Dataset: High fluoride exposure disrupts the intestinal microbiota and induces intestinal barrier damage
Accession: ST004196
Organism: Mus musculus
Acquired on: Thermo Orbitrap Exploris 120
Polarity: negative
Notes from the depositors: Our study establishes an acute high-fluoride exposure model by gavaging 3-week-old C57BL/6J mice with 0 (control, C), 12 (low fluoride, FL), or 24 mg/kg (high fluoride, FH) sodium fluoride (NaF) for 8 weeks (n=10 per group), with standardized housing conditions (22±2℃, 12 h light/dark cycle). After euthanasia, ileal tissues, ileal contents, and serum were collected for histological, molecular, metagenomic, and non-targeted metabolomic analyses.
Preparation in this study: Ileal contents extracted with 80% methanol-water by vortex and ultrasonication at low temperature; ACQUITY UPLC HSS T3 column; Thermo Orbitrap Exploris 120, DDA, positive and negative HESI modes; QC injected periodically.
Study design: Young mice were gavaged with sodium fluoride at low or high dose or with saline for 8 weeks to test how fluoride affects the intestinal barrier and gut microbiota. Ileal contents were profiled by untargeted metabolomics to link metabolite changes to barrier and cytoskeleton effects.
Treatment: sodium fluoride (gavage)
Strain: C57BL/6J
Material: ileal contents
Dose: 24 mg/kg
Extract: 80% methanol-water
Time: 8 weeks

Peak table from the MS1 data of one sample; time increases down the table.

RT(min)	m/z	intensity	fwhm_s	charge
0.09	88.988	1.5e6	3	-
0.15	88.988	1.4e6	5	-
0.24	88.988	1.6e6	3	-
0.28	88.988	1.4e6	1	-
0.35	88.988	1.6e6	4	-
0.40	88.988	1.3e6	1	-
0.42	146.938	1.7e6	19	-
0.42	88.988	1.5e6	3	-
0.48	117.019	4.7e5	8	-
0.49	88.988	1.4e6	4	-
0.50	275.905	8.6e5	2	-
0.50	294.879	6.1e5	1	-
0.50	304.908	3.0e6	3	1
0.50	148.949	1.1e6	2	-
0.50	203.004	4.7e5	4	-
0.50	150.947	4.6e5	4	-
0.50	418.890	1.8e6	4	1
0.50	376.909	1.1e6	3	-
0.50	389.885	5.5e5	3	1
0.51	262.929	3.7e6	4	1
0.51	289.948	1.4e6	4	1
0.51	378.907	8.9e5	3	-
0.51	377.910	5.6e5	3	-
0.52	672.889	2.1e6	2	2
0.52	559.910	1.2e6	3	-
0.52	420.887	8.5e5	3	-
0.52	930.842	6.2e5	2	-
0.52	587.404	5.9e5	3	-
0.52	961.329	5.6e5	2	2
0.52	715.881	5.1e5	1	2
0.52	766.861	4.9e5	2	2
0.52	945.837	4.9e5	2	2
0.52	703.384	4.9e5	2	-
0.52	789.367	4.8e5	1	-
0.52	359.944	4.4e5	3	-
0.52	587.905	3.9e6	3	-
0.52	616.898	3.6e6	3	1
0.52	729.879	3.5e6	2	2
0.52	615.900	3.3e6	3	-
0.52	731.379	1.6e6	2	1
